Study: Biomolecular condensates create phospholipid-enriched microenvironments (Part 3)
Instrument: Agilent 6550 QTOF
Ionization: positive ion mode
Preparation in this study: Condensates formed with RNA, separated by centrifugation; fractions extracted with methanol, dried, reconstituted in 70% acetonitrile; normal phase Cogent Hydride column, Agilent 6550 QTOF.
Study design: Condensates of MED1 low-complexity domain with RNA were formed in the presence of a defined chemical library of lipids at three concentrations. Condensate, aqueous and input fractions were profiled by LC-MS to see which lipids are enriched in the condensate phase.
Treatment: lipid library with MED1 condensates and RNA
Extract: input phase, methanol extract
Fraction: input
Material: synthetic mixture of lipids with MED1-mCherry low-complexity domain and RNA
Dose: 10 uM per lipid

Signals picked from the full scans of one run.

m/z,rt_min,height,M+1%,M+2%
143.082,6.98,6.8e4,-,-
659.483,7.14,7.9e4,75,-
921.244,7.16,1.2e5,33,-
609.146,7.16,4.2e4,-,-
317.057,7.18,7.2e4,-,-
134.081,7.23,2.1e5,-,-
564.360,7.41,1.9e5,27,-
681.496,7.43,8.1e4,75,-
235.093,7.56,3.6e5,-,-
371.076,7.66,8.5e4,-,-
703.509,7.69,6.5e4,79,-
294.178,7.76,1.6e5,-,-
608.386,7.84,1.3e5,32,-
194.103,7.87,4.1e6,7,1
148.097,7.87,4.7e4,-,-
399.358,7.89,4.8e4,30,-
725.522,7.92,4.6e4,86,-
127.073,7.99,4.8e4,-,-
383.131,8.02,4.8e4,-,-
557.097,8.07,9.8e4,24,29
371.326,8.07,7.5e4,25,-
176.056,8.11,2.0e5,8,-
190.072,8.11,1.2e5,9,-
652.412,8.24,9.5e4,32,-
343.296,8.27,2.3e5,20,-
315.081,8.30,1.4e6,11,2
343.111,8.34,1.1e5,15,-
333.168,8.35,4.2e4,21,-
734.571,8.48,5.7e5,44,10
812.547,8.48,4.5e4,49,17
274.104,8.50,5.0e4,-,-
178.071,8.54,8.7e4,9,-
180.087,8.55,8.1e5,7,1
226.152,8.55,4.5e4,-,-
208.157,8.57,5.1e4,-,-
237.221,8.58,4.5e4,19,-
219.138,8.60,4.8e4,-,-
225.149,8.62,2.8e5,-,-
294.205,8.62,1.8e5,-,-
251.237,8.63,9.4e4,-,-
221.117,8.63,8.8e4,23,-
696.438,8.63,6.3e4,35,11
311.187,8.65,3.2e5,21,-
118.086,8.65,5.5e4,9,-
325.201,8.67,2.3e5,23,-
124.086,8.68,4.4e4,-,-
264.083,8.75,4.6e5,10,2
234.085,8.75,6.1e4,-,-
306.130,8.77,6.5e4,-,-
622.446,8.80,4.9e6,33,7
700.422,8.82,3.3e5,38,12
412.282,8.82,4.6e4,31,-
134.045,8.90,2.0e5,5,-
88.039,8.90,6.1e4,-,-
205.083,8.93,4.2e4,-,-
220.093,8.98,4.7e4,-,-
355.012,9.00,1.4e5,12,57
359.008,9.00,5.3e4,13,-
132.066,9.01,7.1e4,-,-
231.061,9.03,7.5e4,10,-
289.115,9.03,6.1e4,12,-
223.206,9.06,6.8e4,-,-
321.130,9.15,2.6e6,12,2
349.018,9.15,5.7e5,15,41
697.028,9.16,6.1e4,38,81
473.265,9.21,4.2e4,-,-
210.135,9.25,3.0e5,12,1
369.241,9.25,1.8e5,25,-
368.255,9.25,1.7e5,-,-
351.229,9.26,5.3e5,23,-
59.060,9.26,4.9e5,3,-
383.255,9.28,2.2e5,24,-
164.092,9.28,1.0e5,10,-
335.233,9.28,7.9e4,22,-
343.111,9.31,1.1e5,15,-
519.489,9.31,7.5e4,37,-
367.094,9.33,5.4e4,-,-
503.457,9.35,5.4e4,35,-
517.473,9.35,4.6e4,39,-
290.269,9.36,1.4e5,26,-
291.130,9.39,5.3e4,-,-
329.097,9.41,1.3e6,12,-
588.296,9.41,5.9e4,-,-
568.372,9.41,4.9e4,-,-
510.321,9.43,1.3e6,25,4
201.087,9.46,9.1e4,-,-
307.116,9.48,2.0e7,15,2
174.076,9.48,1.1e5,-,-
261.108,9.48,8.6e4,-,-
385.091,9.49,1.2e5,19,-
203.103,9.54,1.6e5,-,-
365.168,9.56,7.8e5,15,-
263.088,9.58,4.6e5,11,-
249.109,9.61,5.7e5,11,-
205.082,9.63,8.0e4,-,-
315.081,9.68,1.0e5,-,-
293.099,9.69,9.5e5,12,2
127.050,9.69,8.2e4,-,-
351.228,9.73,3.9e5,22,-
203.067,9.73,5.4e4,-,-
423.431,9.74,5.6e4,29,-
314.096,9.79,3.2e5,-,-
292.115,9.84,9.5e6,12,2
350.167,9.84,1.9e5,19,-
188.103,9.84,4.4e4,-,-
395.400,9.88,7.4e4,28,-
189.087,9.88,7.0e4,-,-
258.279,9.88,4.9e4,-,-
217.082,9.89,6.3e5,10,-
636.143,9.91,7.2e4,-,-
244.206,9.91,4.3e4,25,-
266.212,9.92,5.1e4,23,-
345.036,9.94,5.9e4,-,-
316.321,9.97,1.0e5,21,-
346.021,9.97,4.9e4,-,-
412.281,9.97,4.8e4,31,-
309.094,9.99,1.6e5,13,-
219.174,9.99,8.8e4,24,-
367.148,9.99,5.4e4,-,-
383.254,10.02,1.9e5,24,5
367.094,10.02,8.2e4,-,-
230.248,10.04,1.7e5,15,-
368.255,10.04,1.6e5,-,-
262.180,10.04,4.6e4,18,-
59.059,10.06,4.2e5,-,-
369.241,10.06,1.9e5,21,-
288.290,10.09,3.1e5,19,-
279.207,10.12,1.3e6,16,2
155.081,10.16,8.1e5,8,-
274.274,10.16,7.2e4,18,-
496.341,10.19,8.7e5,26,4
295.203,10.24,1.3e5,19,-
122.096,10.29,7.8e4,-,-
249.073,10.29,4.3e4,-,-
284.331,10.30,6.9e4,-,-
607.159,10.34,3.9e5,36,21
899.249,10.34,4.4e4,50,-
293.168,10.35,9.6e5,-,-
277.192,10.39,3.9e6,16,-
125.071,10.39,2.9e5,7,-
130.159,10.42,8.3e5,9,-
275.175,10.42,5.1e4,-,-
234.109,10.44,6.7e4,-,-
199.119,10.44,6.1e4,-,-
335.233,10.45,1.8e5,22,-
118.086,10.49,1.0e5,-,-
138.091,10.49,5.9e4,-,-
235.180,10.52,1.5e5,-,-
189.087,10.52,4.6e4,-,-
185.091,10.54,6.7e4,-,-
149.009,10.54,4.2e4,-,-
299.106,10.57,3.1e5,12,-
210.134,10.59,2.6e6,9,-
331.045,10.59,1.3e5,-,-
239.176,10.60,6.7e4,-,-
122.082,10.62,6.5e5,5,-
623.137,10.62,4.6e5,23,6
352.149,10.62,3.7e5,13,-
60.055,10.62,8.5e4,-,-
682.185,10.62,5.4e4,-,-
338.292,10.62,5.3e4,-,-
254.161,10.62,5.0e4,-,-
953.173,10.62,4.9e4,-,-
122.096,10.63,4.7e5,8,-
915.228,10.63,2.3e5,34,11
192.160,10.63,8.9e4,-,-
307.124,10.67,1.2e6,14,8
351.153,10.69,7.5e5,-,-
59.060,10.69,1.3e5,-,-
315.081,10.70,7.6e5,11,-
202.180,10.72,7.2e4,-,-
293.101,10.85,2.4e7,20,3
160.061,10.85,3.5e5,-,-
247.093,10.85,6.9e4,-,-
132.066,10.87,1.2e5,-,-
235.094,10.97,3.5e6,8,-
331.046,10.97,1.2e5,-,-
187.072,11.10,1.5e6,8,-
249.108,11.13,1.7e5,13,-
118.086,11.20,2.9e5,6,-
368.255,11.21,7.8e4,-,-
177.087,11.25,1.8e5,-,-
384.215,11.31,5.8e4,-,-
352.154,11.51,5.5e4,-,-
351.152,11.58,3.3e5,-,-
191.103,11.76,1.1e5,-,-
370.164,11.78,4.1e6,14,2
448.140,11.78,2.0e5,21,7
428.216,11.78,8.2e4,20,-
148.097,12.03,7.3e4,-,-
177.088,12.07,1.1e6,7,1
189.087,12.07,1.4e5,9,-
59.060,12.09,3.1e5,3,-
365.167,12.14,2.7e5,17,-
351.228,12.14,2.4e5,-,-
335.233,12.16,4.9e4,-,-
352.232,12.19,5.4e4,22,-
205.118,12.22,8.0e4,-,-
383.254,12.26,1.3e5,-,-
129.066,12.60,5.9e5,7,-
